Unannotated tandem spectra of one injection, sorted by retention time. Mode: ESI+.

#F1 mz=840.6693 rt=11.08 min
167.1048:5|227.1995:100|228.2032:11|229.2037:6|248.1700:7|283.2592:30|337.1017:8|837.6636:10|838.6580:7|840.6584:43

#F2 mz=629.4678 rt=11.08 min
233.0736:18|283.2611:100|284.2714:10|307.2647:13|319.1877:37|325.1942:9|343.1883:10|345.2014:10|627.4566:11|629.4731:23

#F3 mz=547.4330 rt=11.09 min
99.0787:9|148.0110:10|174.0829:7|233.1126:51|235.1294:100|235.1853:12|236.1325:11|339.1151:8|545.4171:7|547.4266:32

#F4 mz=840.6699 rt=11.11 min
133.0858:15|149.1343:7|151.0741:9|227.1991:100|228.2036:16|283.2606:14|309.2742:9|837.5773:9|837.6356:7|840.6740:38

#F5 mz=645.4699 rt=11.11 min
283.2621:37|333.1659:34|343.2094:10|359.2118:18|487.3734:9|577.4995:12|642.5051:11|643.4500:33|643.5345:11|645.4669:100

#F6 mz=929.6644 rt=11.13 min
117.0904:31|175.1288:39|233.1753:37|291.2177:25|679.4579:31|801.5448:25|853.5840:26|926.6913:35|927.6687:33|929.6711:100

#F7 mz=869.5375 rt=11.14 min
283.2626:9|307.2662:6|801.5459:100|802.5517:53|803.5475:23|823.5274:6|865.6885:9|866.6656:12|867.6290:9|867.6651:10

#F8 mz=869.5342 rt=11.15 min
283.2626:8|521.3054:8|801.5477:100|802.5526:48|803.5590:17|823.5321:6|865.7003:5|866.6870:6|867.6953:11

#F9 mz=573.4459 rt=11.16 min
178.1153:7|261.1447:100|269.2371:9|289.1746:11|337.1083:33|365.1370:9|411.3623:29|412.3607:12|571.4244:10|573.4427:53

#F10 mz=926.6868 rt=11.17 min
117.0907:71|157.1210:59|175.1339:68|186.1232:35|215.1445:42|233.1759:69|679.4543:35|801.5386:38|923.0024:46|926.6854:100

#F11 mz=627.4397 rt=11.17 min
117.0925:69|175.1332:63|186.1209:63|197.1105:58|325.1948:100|389.2524:59|447.2935:90|505.3362:95|621.4166:79|625.4814:96

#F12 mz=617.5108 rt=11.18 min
123.1209:12|227.1980:16|317.1725:100|318.1784:12|319.1836:18|395.3639:20|584.9041:11|615.4188:12|615.4696:17|617.5053:39

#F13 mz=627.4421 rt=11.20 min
175.1299:65|186.1206:53|233.1745:100|291.2165:61|307.2625:64|389.2461:64|447.2888:86|505.3282:66|563.3756:98|621.4128:61

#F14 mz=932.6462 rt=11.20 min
175.1341:39|186.1233:36|302.2065:24|447.2963:21|929.1658:42|929.6711:100|930.1709:53|930.6577:50|931.1404:41|932.6468:97

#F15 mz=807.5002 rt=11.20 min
283.2603:14|323.2562:5|337.1030:37|338.1063:8|381.2614:11|493.3853:100|494.3856:24

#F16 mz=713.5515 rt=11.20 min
227.1293:8|227.2007:11|227.2357:7|228.1980:12|323.2570:28|324.2494:9|385.2331:8|710.5926:15|711.5660:20|713.5483:100

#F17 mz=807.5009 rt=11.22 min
283.2632:5|337.1022:25|338.1092:5|381.2597:4|493.3845:100|494.3889:28|495.3876:5

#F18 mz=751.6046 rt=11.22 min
227.1984:100|228.2027:18|283.2646:6|309.2792:11|310.2776:8|311.2884:7|748.5690:14|749.5704:14|751.6036:83

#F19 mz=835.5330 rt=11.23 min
309.2753:7|365.1343:72|366.1358:20|381.2580:4|493.3841:100|494.3857:24|495.3894:5

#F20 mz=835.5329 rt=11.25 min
309.2764:13|365.1333:68|366.1349:6|493.3836:100|494.3867:27

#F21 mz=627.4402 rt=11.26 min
115.0744:44|117.0918:61|175.1313:53|186.1232:54|233.1713:61|389.2504:73|447.2925:100|505.3334:78|563.3740:81|621.4182:77

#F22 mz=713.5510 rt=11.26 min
157.1210:9|227.2026:18|323.2557:13|401.2296:8|429.2628:10|645.4498:8|710.5942:14|711.5238:22|711.5800:19|713.5508:100

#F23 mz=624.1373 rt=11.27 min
115.0765:34|117.0900:55|175.1317:100|186.1210:36|233.1730:96|389.2445:72|447.2900:66|505.3330:69|563.3782:62|621.4181:52

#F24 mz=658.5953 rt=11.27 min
303.1964:5|309.2792:100|310.2819:34|311.2902:6|319.1829:10|345.2110:9|345.2369:11|403.2324:12|655.4956:10|656.5023:8

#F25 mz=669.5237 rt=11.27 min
323.2576:15|325.1975:15|365.1419:13|366.1391:11|385.1953:10|385.2372:6|387.2495:17|666.5682:11|667.5538:7|669.5245:100

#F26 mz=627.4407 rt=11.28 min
117.0901:62|157.1214:58|175.1321:100|233.1745:57|389.2503:67|447.2927:96|505.3340:65|563.3745:60|621.4152:93|625.4990:81

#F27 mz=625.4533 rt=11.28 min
117.0901:86|175.1316:96|215.1468:44|233.1755:97|291.2146:54|389.2476:77|447.2932:100|505.3323:87|563.3740:74|621.4203:62

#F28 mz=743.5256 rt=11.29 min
117.0919:27|175.1341:27|233.1735:38|309.2784:100|315.2922:11|447.2891:13|563.3679:13|737.5012:12|740.5764:14|741.5439:30

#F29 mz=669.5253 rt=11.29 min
323.2601:12|325.1939:14|343.2228:9|365.1350:25|383.2265:13|385.2383:12|387.2145:13|387.2437:16|599.4506:11|669.5259:100

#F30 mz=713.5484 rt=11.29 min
227.2011:11|228.2085:5|323.2522:10|373.2571:4|403.2435:5|709.5862:9|710.4640:5|710.5812:8|711.5687:11|713.5501:100

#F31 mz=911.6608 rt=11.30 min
117.0862:17|159.1411:20|175.1310:27|215.1693:16|233.1694:28|291.2123:23|465.3447:17|909.6397:24|909.7009:46|911.6571:100

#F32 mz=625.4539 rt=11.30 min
115.0755:42|117.0918:69|175.1314:83|186.1229:38|233.1732:91|389.2477:79|447.2930:100|505.3351:73|563.3781:78|621.4179:63

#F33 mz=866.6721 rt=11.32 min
175.1288:12|261.1603:10|283.2585:15|297.2755:15|581.4205:13|699.4874:13|863.6110:9|863.6910:15|864.6707:24|866.6699:100

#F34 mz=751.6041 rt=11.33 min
227.1999:62|228.2032:8|309.2759:11|310.2823:6|311.2862:15|625.4745:5|748.5607:8|749.5239:4|749.5714:7|751.6066:100

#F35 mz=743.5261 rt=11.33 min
117.0913:26|175.1326:27|233.1743:42|309.2777:100|447.2896:19|563.3729:23|679.4487:14|737.5024:19|741.5343:30|743.5342:18

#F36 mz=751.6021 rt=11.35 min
195.1541:3|227.1985:41|228.2042:10|309.2769:9|310.2790:10|311.2878:9|497.3560:3|748.5540:7|749.5936:6|751.6041:100

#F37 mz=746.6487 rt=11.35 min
309.2777:100|310.2849:17|744.8450:9|746.6467:9

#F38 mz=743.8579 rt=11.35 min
117.0898:26|175.1329:44|233.1712:28|309.2758:100|389.2524:28|447.2923:28|563.3713:28|679.4623:28|737.5101:27|741.5576:52

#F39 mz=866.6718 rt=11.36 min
183.2076:9|239.1447:7|283.2578:19|333.2058:7|363.2782:8|527.3895:7|745.1652:7|864.6103:7|864.6754:13|866.6699:100

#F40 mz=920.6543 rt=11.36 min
117.0925:70|157.1242:64|159.1358:100|175.1306:90|233.1733:72|291.2155:77|916.6207:62|917.1146:82|917.6525:75|918.1390:89

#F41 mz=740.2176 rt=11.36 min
78.0854:30|157.1211:35|175.1316:67|186.1234:29|215.1628:32|233.1754:100|409.2685:32|563.3825:32|679.4578:34|737.5153:55

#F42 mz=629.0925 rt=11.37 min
233.1753:33|283.2626:100|380.2442:24|389.2491:40|447.2946:51|505.3377:36|563.3761:33|621.4216:35|626.5007:23|629.0893:87

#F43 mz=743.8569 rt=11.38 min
117.0918:23|175.1318:25|215.1423:28|233.1753:43|309.2774:100|389.2464:21|447.2952:16|621.4164:17|679.4590:37|741.5580:26

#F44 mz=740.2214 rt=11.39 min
117.0923:67|175.1332:100|233.1730:89|291.2156:39|389.2475:48|505.3303:34|563.3768:60|621.4172:36|679.4541:47|737.4957:51

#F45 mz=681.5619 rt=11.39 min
283.2605:5|284.2625:7|337.1028:22|338.1067:5|365.1344:47|366.1371:8|401.2314:5|678.5381:4|679.5543:8|681.5621:100

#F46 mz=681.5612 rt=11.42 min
283.2617:6|284.2665:6|337.1024:25|338.1082:6|365.1346:59|366.1375:21|367.1431:4|401.2265:4|679.5419:10|681.5631:100

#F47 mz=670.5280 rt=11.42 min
233.0736:8|323.2526:14|343.2201:8|365.1352:27|383.2114:8|385.2472:8|387.2506:23|667.5107:10|668.5124:13|670.5283:100

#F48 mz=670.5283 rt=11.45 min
325.1979:13|365.1372:24|383.2226:13|387.2497:10|388.2555:19|389.2258:15|599.4635:12|667.4983:21|667.5272:18|670.5300:100

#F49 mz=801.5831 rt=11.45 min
226.9486:12|229.2246:12|467.3132:24|496.3225:13|517.3369:13|619.3936:12|679.4568:21|795.5394:15|799.5598:59|801.5836:100

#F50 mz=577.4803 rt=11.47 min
205.1900:11|227.1999:100|261.1057:16|319.2278:15|321.2448:11|337.1150:21|365.1287:14|575.4003:12|575.4572:30|577.4825:33

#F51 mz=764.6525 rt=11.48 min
283.2608:100|284.2620:17|307.2712:8|317.2089:10|325.2728:18|481.3627:11|625.4704:12|745.1666:9|761.5647:14|762.5603:22

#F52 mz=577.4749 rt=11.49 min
183.1033:9|227.1989:100|228.2015:12|261.1136:6|267.1471:6|319.2266:10|337.1001:15|365.1318:7|575.4589:34|577.4733:30

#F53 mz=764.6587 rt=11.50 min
133.0831:10|149.0968:6|175.1530:7|191.1026:7|283.2625:100|284.2684:26|625.4803:13|761.5627:14|761.6151:7|762.5155:7

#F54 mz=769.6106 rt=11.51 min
227.1971:12|283.2612:20|284.2692:11|285.2710:13|483.2723:11|487.3023:15|603.4904:13|766.5492:13|767.5886:42|769.6180:100

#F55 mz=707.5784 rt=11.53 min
227.2009:19|228.2049:2|309.2742:3|310.2814:4|311.2864:4|365.1338:36|366.1368:10|427.2137:2|704.5317:3|707.5781:100

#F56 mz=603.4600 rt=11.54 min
305.1671:11|317.1700:9|319.1873:100|320.1902:36|321.2034:6|365.1355:30|600.4681:6|601.4296:10|601.4797:25|603.4599:48

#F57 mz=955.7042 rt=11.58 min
117.0904:70|157.1209:53|175.1281:69|186.1261:35|233.1777:45|349.2593:43|505.3324:35|679.4526:41|953.6755:33|955.7061:100

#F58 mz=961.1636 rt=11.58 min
157.1220:17|175.1305:19|244.1670:25|273.1881:16|957.6991:30|958.1895:63|958.6866:55|959.1785:37|959.6548:47|961.1593:100

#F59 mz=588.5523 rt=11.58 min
143.0897:4|145.0987:6|275.1658:5|283.2607:100|284.2628:16|303.1915:16|304.1900:7|307.2567:5|474.3107:10

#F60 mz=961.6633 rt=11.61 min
175.1345:20|233.1749:18|679.4628:29|737.5005:18|957.7109:20|958.1872:68|958.6835:100|959.1886:42|959.6640:62|961.6677:77

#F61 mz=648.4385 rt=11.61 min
115.0767:7|233.1745:7|337.1026:100|338.1023:6|389.2477:7|447.2887:6|505.3385:8|563.3684:8|646.4785:5|648.4448:12

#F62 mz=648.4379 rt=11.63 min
175.1325:7|186.1235:6|233.1740:6|337.1038:100|338.1037:8|389.2513:7|447.2870:11|505.3326:10|563.3755:6|648.4369:14

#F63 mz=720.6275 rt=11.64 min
227.1969:8|283.2612:100|284.2649:17|309.2823:12|325.2700:6|329.2489:6|411.3588:8|437.2994:13|717.5458:12|718.5458:11

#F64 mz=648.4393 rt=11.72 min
117.0903:20|175.1318:20|233.1734:15|337.1037:100|389.2487:19|447.2902:24|505.3377:15|563.3759:17|621.4160:23|648.4404:64

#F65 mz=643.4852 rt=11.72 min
117.0902:63|175.1320:97|186.1229:37|233.1725:100|291.2148:51|389.2498:64|447.2910:89|505.3330:65|563.3813:52|621.4182:45

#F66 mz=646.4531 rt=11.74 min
117.0916:82|157.1215:41|175.1326:66|186.1232:49|233.1743:44|389.2495:78|447.2907:100|505.3329:89|563.3752:78|621.4183:85

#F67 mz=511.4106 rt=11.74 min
141.0579:7|145.1042:6|173.0530:8|227.1417:100|228.1431:16|240.1274:7|262.0999:6|284.2654:7|311.3457:8|511.4088:45

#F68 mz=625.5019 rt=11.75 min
183.0986:14|195.0996:15|211.0919:11|277.1775:10|283.1644:27|317.1679:33|341.2063:12|622.5461:11|623.4978:10|625.4998:100

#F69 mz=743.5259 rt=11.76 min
117.0913:100|157.1209:79|175.1329:95|233.1718:84|291.2128:76|309.2763:59|337.1016:59|447.2899:83|496.3287:60|621.4200:63

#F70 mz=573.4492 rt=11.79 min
93.0730:8|227.2013:100|227.2471:13|233.1169:43|234.1149:7|263.1623:15|291.1920:25|337.1075:16|437.3586:14|573.4490:41

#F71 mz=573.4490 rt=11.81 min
227.2002:100|233.1140:44|235.1353:8|261.1449:18|283.2701:10|291.2005:10|337.1060:11|365.1384:18|437.3548:9|573.4453:28

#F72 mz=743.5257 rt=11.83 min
117.0891:55|175.1319:85|215.1457:55|233.1745:50|438.2836:48|447.2922:66|621.4177:47|679.4617:47|737.4960:100|741.5789:51

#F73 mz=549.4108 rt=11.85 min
127.1123:25|271.1882:22|293.1676:18|299.2187:26|300.2272:11|321.1984:18|383.3131:15|439.3788:42|461.3515:16|549.4035:100

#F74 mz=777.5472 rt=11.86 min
233.0728:11|255.2293:26|283.2599:16|297.2809:23|365.1322:11|443.2787:11|497.3070:12|774.5637:17|775.5798:11|777.5441:100

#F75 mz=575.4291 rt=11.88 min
227.1999:100|227.2393:6|233.1144:21|261.1520:8|263.1700:10|291.1911:7|337.0988:10|338.1089:7|410.3604:5|573.4384:10

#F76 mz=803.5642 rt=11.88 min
309.2705:7|340.2974:8|438.2788:10|438.7880:6|521.3045:6|621.4127:6|737.4960:6|738.5011:7|801.5723:8|803.5634:100

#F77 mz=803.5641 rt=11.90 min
117.0952:7|175.1322:5|309.2789:7|389.2547:6|467.3111:6|505.3345:9|521.3085:9|523.3365:5|801.6002:7|803.5637:100

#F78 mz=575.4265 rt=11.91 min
119.0862:11|227.2007:100|228.2007:14|233.1147:12|263.1600:18|337.1005:17|338.1040:11|431.3131:10|573.4523:16|575.4312:22

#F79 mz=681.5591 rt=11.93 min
283.2607:8|337.1035:35|338.1087:10|365.1341:100|366.1382:20|367.1464:4|679.5533:7|681.5631:36

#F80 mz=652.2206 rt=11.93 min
337.1040:100|338.1040:24|648.4402:5|648.7713:14|649.1102:15

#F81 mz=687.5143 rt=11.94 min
375.2187:14|401.2212:18|403.2426:100|404.2488:34|683.5447:16|684.4714:15|684.5488:53|685.4943:39|685.5507:28|687.5127:63

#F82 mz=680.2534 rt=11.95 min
283.2626:13|284.2645:4|337.1049:43|338.1044:9|365.1344:100|366.1392:23|677.5529:5

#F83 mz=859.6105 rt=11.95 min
157.1250:17|175.1275:21|337.1107:19|369.7655:16|792.5995:100|793.5925:65|794.5859:19|853.6007:17|856.6304:17|857.6798:17

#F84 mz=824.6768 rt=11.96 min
109.0652:12|145.1023:15|255.2308:100|256.2345:17|283.2642:26|297.2735:12|821.6770:17|822.5807:14|822.6549:20|824.6803:30

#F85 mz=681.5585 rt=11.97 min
283.2606:12|337.1024:49|338.1042:11|365.1340:100|366.1379:28|367.1384:8|397.2693:4|679.5469:11|681.5571:35

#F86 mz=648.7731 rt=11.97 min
175.1331:7|186.1224:6|337.1029:100|338.1063:10|389.2510:6|409.2647:5|447.2903:7|563.3734:6|621.4246:6|648.7725:15

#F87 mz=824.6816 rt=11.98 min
133.1023:14|173.1288:19|255.2322:100|283.2602:16|297.2856:14|337.1043:15|821.6724:31|822.2292:18|822.6616:22|824.6805:44

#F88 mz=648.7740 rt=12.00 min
175.1308:5|233.1749:5|337.1037:100|338.1066:10|371.2411:5|389.2555:6|505.3314:7|563.3792:6|646.4998:8|648.7729:12

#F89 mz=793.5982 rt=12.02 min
117.0860:7|148.1247:8|157.1240:7|175.1333:9|233.1451:8|309.2797:12|423.3524:8|497.3646:8|791.5657:12|793.5986:100

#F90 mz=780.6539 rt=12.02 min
128.0771:9|133.0832:9|255.2339:100|283.2621:51|297.2743:23|643.4831:9|777.5604:28|777.6024:18|778.5486:15|778.6075:14

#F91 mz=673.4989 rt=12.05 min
151.1122:11|263.1259:23|281.1416:13|283.2617:100|333.1646:9|355.2846:13|359.2194:13|389.2275:11|389.2842:9|671.5113:29

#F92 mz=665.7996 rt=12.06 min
115.0770:8|117.0897:10|175.1304:13|233.1761:7|273.1874:6|365.1293:11|387.2330:6|447.2938:9|505.3337:6|663.5505:100

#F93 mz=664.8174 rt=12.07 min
115.0746:72|117.0912:60|157.1196:74|233.1757:74|291.2155:58|325.2014:75|447.2902:75|505.3352:79|511.4116:56|563.3706:100

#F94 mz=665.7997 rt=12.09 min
117.0899:9|175.1317:18|186.1253:9|233.1736:9|244.1630:7|389.2536:7|447.2937:15|563.3760:11|621.4152:10|663.5504:100

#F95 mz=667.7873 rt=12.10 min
115.0753:23|365.1330:33|389.2513:33|447.2913:44|467.3025:31|505.3353:28|621.4175:27|664.5547:68|665.5580:74|667.7830:100

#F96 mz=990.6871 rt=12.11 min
157.1196:22|273.1852:22|360.2479:33|679.4567:20|986.7167:19|987.1988:63|987.7041:100|988.2117:59|988.6833:55|990.6953:55

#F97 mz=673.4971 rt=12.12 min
209.1785:8|283.2621:100|311.2840:8|319.1974:8|345.2082:17|345.2357:22|368.3682:8|387.2533:11|388.9184:9|671.5197:28

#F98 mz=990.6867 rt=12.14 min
117.0895:31|175.1329:42|273.1830:31|621.4188:23|737.5043:30|987.1960:29|987.7051:100|988.2082:64|988.7248:37|990.6810:67

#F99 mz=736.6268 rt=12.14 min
85.0329:8|117.0886:9|123.1212:7|191.1829:7|255.2302:100|256.2313:25|283.2617:33|284.8845:8|453.3032:18|734.5626:8

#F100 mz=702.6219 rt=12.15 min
159.1138:8|226.9519:11|309.2781:100|310.2800:23|365.1359:30|633.4813:11|699.4935:11|699.5673:17|700.5220:10|700.5676:14

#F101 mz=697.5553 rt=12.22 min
151.1113:9|175.1053:8|226.9472:13|299.2212:11|412.2481:9|413.2624:17|667.7819:10|695.5161:29|695.5732:58|697.5527:100

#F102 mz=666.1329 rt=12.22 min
117.0904:25|175.1324:25|233.1738:31|389.2497:26|447.2923:32|505.3342:31|563.3755:24|621.4142:25|663.5507:100|664.5539:48

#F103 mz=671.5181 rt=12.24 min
263.1250:17|387.2478:57|388.2530:29|667.4629:16|667.7801:89|668.1185:100|668.4477:86|668.7841:52|669.4455:16|671.5190:46

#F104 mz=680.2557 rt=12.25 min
283.2613:8|337.1028:50|338.1083:8|365.1357:100|366.1388:16

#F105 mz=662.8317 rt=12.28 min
115.0747:36|117.0917:69|157.1217:47|175.1324:86|233.1742:100|389.2514:51|447.2916:69|505.3328:57|563.3745:65|621.4177:58

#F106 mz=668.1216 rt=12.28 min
186.1240:44|273.1852:34|380.2456:30|389.2503:48|447.2916:70|505.3346:51|563.3747:36|621.4112:34|665.5500:40|668.1229:100

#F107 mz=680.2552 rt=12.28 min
337.1031:52|365.1345:100|366.1371:23

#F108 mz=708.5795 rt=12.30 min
133.0993:4|267.1516:5|365.1352:100|366.1360:28|639.4919:19|640.4984:10|708.5868:17

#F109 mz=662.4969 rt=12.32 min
117.0917:60|157.1226:39|175.1322:74|233.1740:100|309.2760:56|389.2546:41|447.2910:55|505.3341:63|563.3749:53|621.4197:54

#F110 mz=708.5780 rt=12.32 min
135.1132:4|151.1080:4|361.2368:7|365.1347:100|366.1378:32|397.2710:4|639.4976:35|640.4966:15|708.5841:14

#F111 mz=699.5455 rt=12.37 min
133.0997:9|175.1326:6|309.2789:20|387.2482:11|403.2368:8|415.2770:7|631.4589:12|640.4875:6|696.5711:9|697.5534:100

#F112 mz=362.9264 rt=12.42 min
105.0347:100|105.0711:16|106.0396:11|158.9649:21|163.0751:100|163.1391:11|164.0837:21|165.0800:11|243.0980:22|262.1821:9

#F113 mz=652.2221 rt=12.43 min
255.2295:5|337.1026:100|338.1055:23

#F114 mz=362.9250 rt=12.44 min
90.9757:16|105.0330:62|106.0355:6|158.9618:20|163.0753:100|164.0786:7|165.0840:6|165.1098:6|243.0951:6|324.3614:7

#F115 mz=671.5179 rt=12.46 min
309.2747:20|385.2720:21|387.2484:55|388.2521:47|667.4518:13|667.7878:70|668.1230:100|668.4583:72|668.7858:26|671.5206:64

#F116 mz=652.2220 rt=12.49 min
337.1043:100|338.1070:27|339.1110:5

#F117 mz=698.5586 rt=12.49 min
309.2773:14|383.3252:12|413.3031:12|560.5030:15|561.5147:17|695.4694:19|695.5084:14|695.5698:63|696.5843:61|698.5616:100

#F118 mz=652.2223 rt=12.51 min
255.2323:7|337.1023:100|338.1090:19

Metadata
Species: Homo sapiens
Instrument: maXis
Study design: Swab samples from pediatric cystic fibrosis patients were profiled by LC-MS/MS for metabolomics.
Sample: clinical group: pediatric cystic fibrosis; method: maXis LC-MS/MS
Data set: Pediatric CF samples
